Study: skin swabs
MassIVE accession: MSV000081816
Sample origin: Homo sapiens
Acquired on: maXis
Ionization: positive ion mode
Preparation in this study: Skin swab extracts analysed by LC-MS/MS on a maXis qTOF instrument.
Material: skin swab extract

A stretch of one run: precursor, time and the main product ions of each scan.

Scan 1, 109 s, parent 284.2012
mz: 239.1457,284.2042,178.1218,95.0848,131.1003,240.1588,241.1496,127.1509,89.0569,163.0755,228.1197,207.2148,133.0839,220.8135
Intensity: 100.0,73.0,12.2,10.4,9.4,9.4,9.0,8.0,7.3,7.2,7.0,6.9,6.6,4.9

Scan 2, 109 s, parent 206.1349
mz: 206.1369,170.1130,76.0727,188.1238,95.0387,171.1194,181.9576,188.0625
Intensity: 100.0,14.0,11.4,11.3,8.4,8.0,8.0,7.4

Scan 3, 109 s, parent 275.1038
mz: 107.0654,239.0493,200.9820,255.1441,118.0487,257.2061,149.1262
Intensity: 100.0,86.0,73.3,70.9,65.1,58.1,18.6

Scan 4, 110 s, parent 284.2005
mz: 239.1477,226.1042,240.1550,221.0991,112.1136,177.1189,139.1159,109.1013,267.2617,238.1658,196.0963,239.2047,224.0884,181.1514
Intensity: 100.0,10.1,9.6,9.3,7.1,6.7,6.6,6.1,5.8,5.7,5.0,4.5,4.4,4.2

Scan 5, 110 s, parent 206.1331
mz: 95.0468,170.1280,102.0578
Intensity: 100.0,95.2,51.4

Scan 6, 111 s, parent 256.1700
mz: 239.1488,240.1580,213.2639,214.1676,239.1909,216.8888,169.0010,97.0602
Intensity: 100.0,24.0,19.3,17.8,16.7,11.4,9.9,4.4

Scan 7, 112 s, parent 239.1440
mz: 239.1474,177.1121,95.0824,133.0760,179.1192,132.0450,89.0581
Intensity: 100.0,41.1,30.0,27.0,19.6,18.9,7.8

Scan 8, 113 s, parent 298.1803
mz: 283.1716,253.1254,298.1840,133.0833,254.1319,296.1827,191.0916,283.2182,119.0909,207.1106,261.0657,284.1787,280.1288,282.1505
Intensity: 100.0,69.7,63.7,29.5,23.4,20.7,16.5,16.0,15.6,14.5,12.0,11.8,11.1,10.8

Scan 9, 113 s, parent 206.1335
mz: 206.1356,182.9791,103.0725,188.1241,144.0791
Intensity: 100.0,16.4,14.9,12.6,8.0

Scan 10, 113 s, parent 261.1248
mz: 261.1271,191.1779,215.0948
Intensity: 100.0,6.5,6.4

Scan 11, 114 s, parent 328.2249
mz: 283.1747,247.1115,328.2209,303.2955,133.0867,212.0097,293.1804,158.0872,262.9883,266.9358,292.1744
Intensity: 100.0,27.8,27.6,19.3,18.0,16.3,12.0,11.8,11.3,9.0,4.3

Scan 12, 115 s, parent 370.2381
mz: 370.2372,220.1401,176.1241,174.1316,218.1366,144.0800,350.1662,221.1377,130.1232,259.0959,175.1450,226.0913,324.1822,136.0684
Intensity: 100.0,23.6,21.4,18.8,18.8,18.5,15.9,15.7,15.5,15.5,15.0,15.0,14.8,14.6

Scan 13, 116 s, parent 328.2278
mz: 283.1765,284.1795,247.1186,310.1774,149.0716,134.0804,248.1597,266.0750,298.8182,298.1781,265.1603,267.2657,326.0964,248.1192
Intensity: 100.0,34.1,31.0,19.1,18.4,16.1,16.1,16.1,15.6,14.1,13.9,13.5,11.9,11.1

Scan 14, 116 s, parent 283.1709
mz: 283.1751,89.0563,133.0855,177.1071,195.1209,247.2489,266.1543,225.0938,241.9818,85.0990,164.9167
Intensity: 100.0,70.5,69.7,50.7,30.0,19.0,15.6,15.0,11.5,9.1,6.7

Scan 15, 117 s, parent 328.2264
mz: 283.1689,284.1723,136.0676,247.1194,89.0547,216.9854,90.0597,133.0864,285.2725,226.1072,254.8629,250.2080
Intensity: 100.0,24.3,23.0,20.2,19.3,18.7,18.5,17.2,16.1,12.6,8.3,3.9

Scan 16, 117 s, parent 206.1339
mz: 206.1355,188.1259,143.0702,145.9248,163.9420,118.9384,188.0757
Intensity: 100.0,14.4,10.3,7.9,7.9,6.6,4.5

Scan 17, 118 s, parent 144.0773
mz: 144.0794,99.5302
Intensity: 100.0,12.1

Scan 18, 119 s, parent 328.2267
mz: 283.1747,328.2300,247.1128,326.2156,285.1819,179.1110,288.0658,284.1798,127.1454,229.1536,116.0642,287.2980,276.1647,285.2762
Intensity: 100.0,99.3,33.2,27.0,18.4,17.7,16.1,15.7,13.1,12.7,12.0,11.8,9.9,9.5

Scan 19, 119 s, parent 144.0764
mz: 144.0782,81.5244
Intensity: 100.0,16.1

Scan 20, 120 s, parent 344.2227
mz: 263.1477,344.2256,175.0933,240.1241,198.8725,217.1637,283.2603,297.2702,297.1493,195.1248,315.0574,156.1065,300.0583,227.1872
Intensity: 100.0,76.8,41.5,35.6,33.9,29.6,24.6,22.9,21.4,21.2,20.9,19.7,18.6,16.8

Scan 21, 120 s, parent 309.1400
mz: 217.0962,292.1844,144.0862,218.0994,307.1081,204.1160,166.0903,213.1184,180.0603,174.1107,171.0973,307.2539,173.1064,282.1881
Intensity: 100.0,18.3,17.1,16.7,16.7,15.1,14.6,14.1,13.6,13.2,13.0,12.1,11.3,9.5

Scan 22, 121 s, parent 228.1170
mz: 125.0929,121.0223,116.0685,128.9471,144.9898
Intensity: 100.0,89.9,81.7,57.8,45.9

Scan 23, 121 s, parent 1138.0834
mz: 217.0937,922.0016,1125.0197,218.1034,932.1346,219.1116,792.0332,173.0104,297.1404,321.9361,759.1085,925.3953,1089.2620,1037.5100
Intensity: 100.0,40.5,21.2,19.7,18.0,14.9,14.6,11.5,11.5,10.9,10.2,9.6,9.6,9.3

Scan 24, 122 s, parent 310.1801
mz: 160.0964,204.1291,292.1786,248.1429,159.0736,186.1041,220.1400,251.1526,121.0245,267.1295,293.1216,201.1199
Intensity: 100.0,44.0,25.1,24.8,22.3,19.4,19.2,19.2,18.7,17.4,17.4,13.0

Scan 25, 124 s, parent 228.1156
mz: 228.1184,121.0229,213.0821,213.0621,163.9388,97.9678,211.1240
Intensity: 100.0,22.1,11.7,8.7,6.2,6.1,5.5

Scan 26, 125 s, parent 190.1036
mz: 144.1019,190.1052,172.0957,145.1041,144.9781,173.1013,118.0866,187.1169,172.9570,134.9954,188.1243,166.9891
Intensity: 100.0,69.5,24.4,23.8,10.3,8.3,6.3,5.9,5.7,5.1,4.9,4.8

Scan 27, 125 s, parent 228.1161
mz: 228.1177,121.0240,186.1360,133.0987
Intensity: 100.0,17.3,8.8,5.3

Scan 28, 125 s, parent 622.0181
mz: 413.9706,393.9757,558.0297,540.0026,259.1013,286.9297,289.9394,291.9355,404.1722,509.3703,418.1245,240.1327,339.0630,370.9211
Intensity: 100.0,92.8,92.8,79.1,71.9,60.8,60.1,55.5,51.0,49.7,48.4,47.0,47.0,45.1

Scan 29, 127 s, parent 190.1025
mz: 144.0997,172.0942,145.1111,165.0570,98.0949,162.0522,103.9657
Intensity: 100.0,11.3,4.9,4.8,4.4,4.2,3.1

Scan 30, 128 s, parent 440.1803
mz: 228.1174,226.1026,229.1275,190.1036,181.0135,235.0758,214.0766,239.0340,391.1089,423.1800,226.1313,395.2414,193.0900,227.0900
Intensity: 100.0,25.9,10.2,8.3,7.9,7.8,7.0,6.4,6.3,5.8,5.7,5.5,4.9,4.9

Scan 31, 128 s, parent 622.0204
mz: 393.9688,245.9286,267.9385,539.9943,439.1773,477.9966,413.9730,415.9745,288.9271,395.9620,392.0366,512.2054,194.9916,224.9814
Intensity: 100.0,54.6,53.8,49.2,45.8,45.8,45.4,45.4,44.2,40.4,38.4,35.0,33.3,32.9

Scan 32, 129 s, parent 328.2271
mz: 283.1730,328.2314,284.1760,133.0855,89.0576
Intensity: 100.0,63.8,14.5,7.9,6.0

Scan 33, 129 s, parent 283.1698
mz: 283.1733,133.0835,89.0573,177.1095,239.1453,195.1165,113.0669,265.1561,134.0855,196.1215,87.0413,204.8882,90.0619,265.1330
Intensity: 100.0,48.6,28.2,15.6,11.3,5.2,4.5,4.4,3.4,3.1,2.9,2.6,2.4,2.2

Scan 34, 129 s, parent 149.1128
mz: 117.0891,118.9832,118.0930,97.0621,119.0856,132.0979,88.0126
Intensity: 100.0,70.2,66.2,58.3,53.7,49.0,43.7

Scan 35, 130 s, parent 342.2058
mz: 342.2065,297.1524,177.1105,235.1286,240.1570,298.1521,146.0813,133.0610,159.0921,103.0362,112.9937,251.1799,155.0835,133.9666
Intensity: 100.0,48.8,20.8,19.5,17.9,15.8,14.9,14.7,13.4,13.1,12.7,12.3,12.2,12.0

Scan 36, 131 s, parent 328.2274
mz: 283.1724,283.2109,133.0827,312.1328,284.1721,175.0928,130.0478,177.1066,311.1882,285.2748,305.0340,176.1344,205.0698,297.1469
Intensity: 100.0,11.1,8.9,8.5,7.9,6.1,5.6,5.6,5.5,5.3,5.2,4.9,4.6,4.6

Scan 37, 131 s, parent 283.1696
mz: 133.0849,89.0621,245.0348,221.1358,136.0247,99.1142,281.1859,242.0616,249.1341,177.1075,201.0181,115.0817,191.1792,258.9794
Intensity: 100.0,51.8,50.8,40.6,40.1,37.1,36.6,35.5,33.5,33.0,32.0,28.9,28.9,28.4

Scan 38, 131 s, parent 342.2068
mz: 342.2119,297.1500,251.1606,269.1583,131.0662,310.2018,217.9868,322.1083,147.0716,298.1520,279.1465,86.0525,197.0450,326.1579
Intensity: 100.0,71.4,22.2,19.1,18.4,18.1,17.2,13.6,13.5,13.2,13.0,12.1,11.9,11.9

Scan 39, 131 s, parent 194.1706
mz: 136.0479,150.0621,149.1175
Intensity: 100.0,97.2,64.1

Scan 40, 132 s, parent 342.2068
mz: 342.2096,297.1590,133.0844,340.2232,324.1938,327.2023,103.0402,171.0958,235.9898,132.0999,89.0569,279.1453,156.0698,135.0975
Intensity: 100.0,67.9,52.4,26.0,21.0,18.8,16.4,16.1,16.1,15.9,14.0,14.0,13.6,12.9

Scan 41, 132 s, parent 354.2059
mz: 310.1866,354.2013,160.1006,336.2001,248.1468,132.0996,221.1617,249.1537,228.1321,292.1706,302.1543,327.2122,178.2314
Intensity: 100.0,40.2,35.9,28.6,27.3,20.1,17.3,15.4,15.0,13.9,11.7,11.1,3.8

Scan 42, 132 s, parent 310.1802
mz: 310.1830,145.0951,283.1859,282.1857,194.0517,238.1618,265.1306,218.9632,195.1172,176.1230,191.0872,243.0160
Intensity: 100.0,19.5,19.1,16.9,16.5,15.2,13.4,12.8,12.6,10.4,10.0,8.2

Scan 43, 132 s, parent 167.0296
mz: 167.0304,149.0241,117.0866,143.9938,149.1103,131.9285,151.0957,79.0572
Intensity: 100.0,33.6,20.5,18.4,15.0,13.4,7.3,4.3

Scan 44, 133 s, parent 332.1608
mz: 324.1948,272.1515,330.1614,205.1241,275.1018,330.2245,291.1145,173.1285,215.0745,278.8698,286.1315,156.0662
Intensity: 100.0,94.0,86.3,67.5,60.7,58.1,57.2,55.5,48.7,44.4,40.2,14.5

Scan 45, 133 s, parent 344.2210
mz: 327.2015,328.2006,133.0814,89.0584,177.1122,283.1744,221.1320,239.1445,264.0657,214.1167
Intensity: 100.0,22.9,13.9,11.3,9.1,6.4,5.4,4.7,3.5,3.3

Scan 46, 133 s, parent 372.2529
mz: 372.2571,327.2029,354.2083,160.0961,116.0667,328.2045,357.2140,204.1206,129.0511,218.0146,303.8290,336.2057,219.0721,285.0599
Intensity: 100.0,71.4,41.5,24.2,16.5,14.8,12.4,11.7,11.1,10.2,9.4,9.2,8.8,8.6

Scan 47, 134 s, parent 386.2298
mz: 341.1768,343.1835,103.0375,191.0892,341.1127,219.1370,369.2297,354.2168,350.2121,354.2325,384.2128,225.0928,295.1839,367.0294
Intensity: 100.0,22.6,22.4,19.9,16.6,14.4,13.9,13.7,13.3,12.8,12.2,12.0,11.7,11.5

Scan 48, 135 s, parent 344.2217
mz: 327.1996,344.2251,328.2042,133.0832,177.1099,329.2049
Intensity: 100.0,17.3,16.7,13.7,6.4,3.2

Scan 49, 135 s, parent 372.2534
mz: 327.2007,372.2583,354.2122,116.0686,328.2009,355.1641,160.0951,326.2155,336.2018,316.1969,148.0977,204.1309,292.1701,177.1090
Intensity: 100.0,79.2,26.7,18.5,9.3,7.0,6.5,6.1,6.0,4.0,3.6,3.5,3.5,3.5

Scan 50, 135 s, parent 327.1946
mz: 89.0561,133.0860,177.1083,283.1680,178.1144,239.1532,276.0461,221.1333,309.1533,308.1708,164.0716,298.1616,288.2139,99.9230
Intensity: 100.0,88.7,48.9,47.8,25.0,20.4,20.4,19.3,18.5,16.1,15.3,12.9,5.9,5.4

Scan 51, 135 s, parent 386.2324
mz: 386.2368,341.1827,315.2162,350.2173,241.1082,384.2214,117.0645,177.1104,342.1717,337.1019,351.2461,309.1881,371.3027,351.0765
Intensity: 100.0,55.7,34.2,25.5,19.7,18.3,18.1,17.9,17.0,16.6,13.6,13.2,13.0,12.3

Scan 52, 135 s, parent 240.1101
mz: 165.0526,187.1163,158.0866,170.0919,223.1518,166.0472,205.1114,223.0962,194.9379,116.0664,159.8097,161.8056
Intensity: 100.0,39.3,23.6,16.3,12.8,11.3,9.6,8.5,8.0,5.0,3.7,3.7

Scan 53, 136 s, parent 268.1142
mz: 104.0680,165.0527,206.1380,141.0645,248.1134,105.0726
Intensity: 100.0,32.4,27.4,22.4,15.3,10.3

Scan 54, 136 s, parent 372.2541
mz: 327.2007,372.2564,328.2024,354.2134,133.0822,336.1918,309.1971,355.2074,134.0878,165.0565,204.1185,176.1201,275.1142,325.2262
Intensity: 100.0,81.2,25.0,24.4,10.7,8.9,7.8,6.9,6.8,5.7,4.7,4.6,4.4,4.4

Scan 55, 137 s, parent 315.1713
mz: 271.0765,102.0929,158.0938,207.1243,283.1681,116.0657,187.1138,234.9671,260.1566,175.1169,297.1377,264.1306,296.1651,200.1172
Intensity: 100.0,93.3,93.3,88.9,78.9,76.7,73.3,72.2,71.1,70.0,65.6,61.1,46.6,45.5

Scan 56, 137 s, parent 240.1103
mz: 165.0520,187.1173,158.0901,170.0893,116.0689,109.0604,200.1120,129.0676,159.0839,166.0796,166.0568,142.1033,188.1140,105.0287
Intensity: 100.0,15.6,13.3,11.5,7.7,6.9,6.8,6.3,6.1,6.1,5.2,4.9,4.7,3.6

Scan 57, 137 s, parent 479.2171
mz: 315.1766,479.2228,187.1165,81.0343,270.1584,155.0833,119.0796,316.1818,133.0643,219.1477,316.2101,193.1187,309.1583,105.0689
Intensity: 100.0,77.0,14.6,12.1,10.0,9.9,9.9,9.3,8.9,8.8,8.6,7.2,6.8,6.4

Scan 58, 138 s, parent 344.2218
mz: 327.2000,133.0835,328.2030,89.0570,344.2262,177.1109
Intensity: 100.0,18.5,14.3,10.6,8.3,5.3

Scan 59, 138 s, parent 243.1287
mz: 197.1258,132.0997,198.1260,133.1024,129.0637,86.0959,181.0834,225.1101,217.0896
Intensity: 100.0,22.5,16.8,12.6,12.1,11.7,8.8,6.1,3.8

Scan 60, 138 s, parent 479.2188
mz: 316.1782,315.1730,331.1901,157.0979,145.1064,125.0971,265.1461,201.1255,236.1298,211.1491,109.0596,351.1942,229.1585,436.2015
Intensity: 100.0,92.4,74.7,65.7,62.9,57.6,53.8,50.9,47.1,45.7,43.8,42.8,41.4,41.4

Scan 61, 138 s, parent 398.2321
mz: 204.1201,248.1500,382.2023,292.1749,160.0944,223.1139,384.2409,228.1268,379.2180,340.2109,354.2224,355.2046,380.2238,384.1839
Intensity: 100.0,88.2,71.3,56.6,53.0,41.5,38.2,30.2,28.3,27.6,26.1,25.4,25.4,25.4

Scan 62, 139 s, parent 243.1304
mz: 243.1310,197.1286,132.1022,187.1290,225.1172,199.1054,173.0333,198.1253
Intensity: 100.0,73.8,25.0,16.6,14.7,14.0,10.2,7.6

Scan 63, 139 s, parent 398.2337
mz: 398.2387,204.1217,248.1485,354.2088,220.1532,292.1725,336.2032,382.1981,183.1241,133.0780,264.1716,161.0900,382.1668,283.1728
Intensity: 100.0,48.6,36.8,32.9,24.1,19.0,15.8,15.1,14.4,14.2,14.1,11.4,10.9,10.3

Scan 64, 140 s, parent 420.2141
mz: 267.1115,214.1398,363.1567,401.3257,283.1949,376.2065,300.2095
Intensity: 100.0,83.1,83.1,75.3,67.5,67.5,61.0

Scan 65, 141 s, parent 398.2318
mz: 160.0952,292.1737,354.2152,204.1208,355.1900,116.0670,248.1443,370.2478,356.2314,293.1749,380.2313,160.1381,261.1459,396.2712
Intensity: 100.0,55.3,38.7,34.2,28.7,27.6,27.4,27.4,26.8,23.2,19.2,18.7,18.4,18.4

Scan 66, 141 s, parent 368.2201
mz: 218.1380,262.1620,354.2061,174.1073,185.1212,368.2229,350.2088,175.1117,364.1937,283.1080,290.1226,130.0834,263.1624,287.1453
Intensity: 100.0,56.1,53.4,46.3,28.2,27.6,26.6,23.6,21.4,19.8,19.2,18.2,17.9,16.8

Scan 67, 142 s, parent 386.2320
mz: 386.2367,341.1782,368.2249,342.1828,313.1730,369.2258,262.0991,131.0644,226.1142,281.1501,367.1974,86.0566,177.1131,262.1598
Intensity: 100.0,61.6,11.4,8.8,4.9,3.5,3.4,3.2,3.2,3.1,3.1,3.1,2.9,2.7

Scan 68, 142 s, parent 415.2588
mz: 398.2394,399.2418,204.1213,160.0997,336.2068,370.2503,292.1735,380.2265,220.1584,143.0735,154.0929,219.1313,226.1137,380.3018
Intensity: 100.0,28.0,24.9,12.8,12.3,10.7,10.3,9.9,8.0,5.9,5.5,5.4,5.3,5.2

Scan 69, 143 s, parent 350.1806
mz: 155.0818,335.0475,216.0761,242.1641,237.0832
Intensity: 100.0,90.4,83.5,68.5,35.6

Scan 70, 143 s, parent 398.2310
mz: 248.1468,204.1218,160.0924,293.1758,205.1315,292.1751,116.0674,370.2500,220.1593,249.1638,380.2273,162.0982,264.1762,382.2230
Intensity: 100.0,53.7,49.1,21.0,20.3,18.8,18.2,15.5,14.9,11.9,11.5,11.1,10.7,10.5

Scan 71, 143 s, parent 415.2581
mz: 398.2372,204.1223,399.2413,160.0971,371.2292,370.2428,380.2245,292.1741,398.2929,248.1475,336.1925,264.1757,228.1237,400.2452
Intensity: 100.0,51.6,43.0,22.1,20.2,19.3,18.8,17.8,12.5,8.3,7.1,6.9,6.8,5.3

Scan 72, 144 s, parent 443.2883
mz: 398.2372,370.2412,204.1225,292.1723,248.1451,399.2398,380.2306,160.0961,336.2049,116.0679,335.0715,441.7438,248.1045,398.1971
Intensity: 100.0,27.7,24.1,19.5,18.9,18.8,13.9,13.5,8.0,7.2,7.2,6.9,6.2,6.2

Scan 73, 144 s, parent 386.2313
mz: 371.2258,133.0833,323.1613,283.1722,177.1098,368.2242,296.1583,327.2008,369.2272,173.1333,264.1069,372.1957,193.0867,371.1809
Intensity: 100.0,19.9,5.4,5.3,4.7,4.7,4.1,4.0,4.0,3.8,3.7,3.5,3.3,3.2

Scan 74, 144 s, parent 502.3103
mz: 401.4240,95.0480,128.0644,440.0475,219.1370,195.1038,207.0694,179.0835,244.1253,97.0642,378.2287,487.6878,226.1471,133.0623
Intensity: 100.0,81.0,70.8,68.7,63.9,61.3,58.5,55.8,54.4,53.8,53.8,53.8,51.7,49.7

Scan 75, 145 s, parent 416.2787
mz: 416.2826,371.2263,398.2339,372.2260,380.2336,399.2477,205.1288,327.2006,118.0718,204.1203,411.1998,147.0702,308.1765,135.0787
Intensity: 100.0,45.2,15.5,15.4,8.8,6.1,5.2,3.4,3.3,3.2,3.0,2.9,2.8,2.7

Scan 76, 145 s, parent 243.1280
mz: 197.1269,132.1019,198.1304,197.0881,84.0417,86.1015
Intensity: 100.0,37.7,22.9,15.9,15.3,8.5

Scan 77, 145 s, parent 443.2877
mz: 398.2344,428.2461,436.5103,398.2863,227.0929,264.1082,234.1330,314.9643,390.7204,228.1252,429.2478,205.1361,423.2050,283.1358
Intensity: 100.0,53.1,26.2,19.4,19.2,18.7,15.4,15.4,15.2,14.3,12.6,12.3,12.1,11.9

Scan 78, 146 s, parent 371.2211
mz: 133.0828,177.1103,89.0581,86.0927,131.0285,263.1434,327.2144,221.1739,233.1518,353.1424,187.0366,178.1058,223.8355,355.2113
Intensity: 100.0,52.9,42.4,14.6,13.4,12.0,11.8,11.2,10.8,10.8,10.6,9.9,9.7,9.5

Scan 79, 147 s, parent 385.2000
mz: 371.2287,133.0870,177.1116,209.1560,322.2513,368.2224,89.0571,140.9047,341.0720,340.2459,86.0964,371.4470,131.0644,235.1240
Intensity: 100.0,12.1,11.1,8.4,7.8,7.4,6.4,6.4,5.6,5.2,5.1,4.8,4.6,4.4

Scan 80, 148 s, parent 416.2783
mz: 416.2824,371.2267,398.2362,133.0843,372.2250,177.1074,399.1838,89.0585,265.1636
Intensity: 100.0,62.4,6.7,5.3,4.8,3.5,2.6,2.3,2.0

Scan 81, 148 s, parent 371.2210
mz: 371.2258,133.0842,177.1087,89.0597,221.1335,327.1961,239.1462,328.1987,90.0621,195.1164,283.1811,263.1463,283.2386,117.0901
Intensity: 100.0,50.2,28.2,11.8,8.0,7.3,5.6,4.7,4.1,3.9,3.7,3.6,3.6,2.9

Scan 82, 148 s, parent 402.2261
mz: 385.2059,402.2316,177.1080,103.0380,147.0599,386.2108,133.0841,246.1394,205.0938,201.1211,158.8915,355.1845,236.1196,341.0487
Intensity: 100.0,55.0,26.8,17.3,14.6,13.9,12.4,12.0,11.2,10.8,9.6,8.9,8.6,8.5

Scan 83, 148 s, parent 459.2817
mz: 442.2626,292.1711,204.1211,414.2658,412.2487,174.1082,248.1438,443.2646,336.1980,218.1414,394.2354,444.2589,350.2167,380.2321
Intensity: 100.0,34.8,32.9,25.0,19.9,17.3,16.8,16.7,13.9,13.6,11.0,10.0,9.4,8.5

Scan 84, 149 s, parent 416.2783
mz: 371.2245,398.2382,372.2315,177.1117,133.0810,399.2382,370.2394,221.1361,400.2492,265.1662,283.1757,327.1960,255.1429
Intensity: 100.0,35.3,14.8,13.9,6.7,6.3,4.6,3.4,3.3,3.2,3.1,3.1,3.1

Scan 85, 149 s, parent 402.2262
mz: 385.2078,103.0374,133.0852,177.1091,386.2042,339.1999,387.2072,175.0924,235.1134,131.0678,367.1995,191.1022,374.1906,245.1130
Intensity: 100.0,30.0,15.9,15.6,14.8,7.5,6.9,5.7,5.5,5.0,5.0,4.9,4.2,4.2

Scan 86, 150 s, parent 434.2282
mz: 228.1184,386.1636,356.9064,227.1091,387.2122,414.2379,375.1672,305.1627,369.1921,313.2109,321.2618,102.0544,372.2326,386.1976
Intensity: 100.0,51.5,47.8,46.6,43.6,38.0,36.8,36.2,36.2,34.4,34.4,33.7,33.7,32.5

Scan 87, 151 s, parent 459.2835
mz: 442.2639,204.1219,248.1464,443.2664,336.1990,292.1766,414.2659,424.2550,220.1527,160.0945,412.2546,263.1565,444.2682,448.2164
Intensity: 100.0,32.7,24.0,23.7,16.8,12.6,9.8,7.9,6.6,6.5,5.2,4.6,3.6,3.2

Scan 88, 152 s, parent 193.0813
mz: 193.0832,151.0359,135.0415,123.0439,152.0428,107.0480,129.0168,148.0737,95.0453,136.0601
Intensity: 100.0,17.7,4.7,3.8,3.2,2.0,1.6,1.4,1.0,1.0

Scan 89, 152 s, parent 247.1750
mz: 188.1051,189.1071,131.0499,133.0257,240.9063,175.1246
Intensity: 100.0,21.6,12.1,5.0,3.3,3.1

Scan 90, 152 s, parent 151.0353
mz: 151.0375,91.0549,94.0640,119.0851
Intensity: 100.0,11.8,9.3,6.1

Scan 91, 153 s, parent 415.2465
mz: 133.0856,89.0588,177.1104,221.1364,309.1903,371.2273,327.1993,134.0836,178.1184,397.2436,368.2368,413.6914,178.0721,135.0916
Intensity: 100.0,37.6,33.5,23.3,16.2,15.0,12.1,10.2,6.9,6.6,6.0,5.7,5.4,5.1
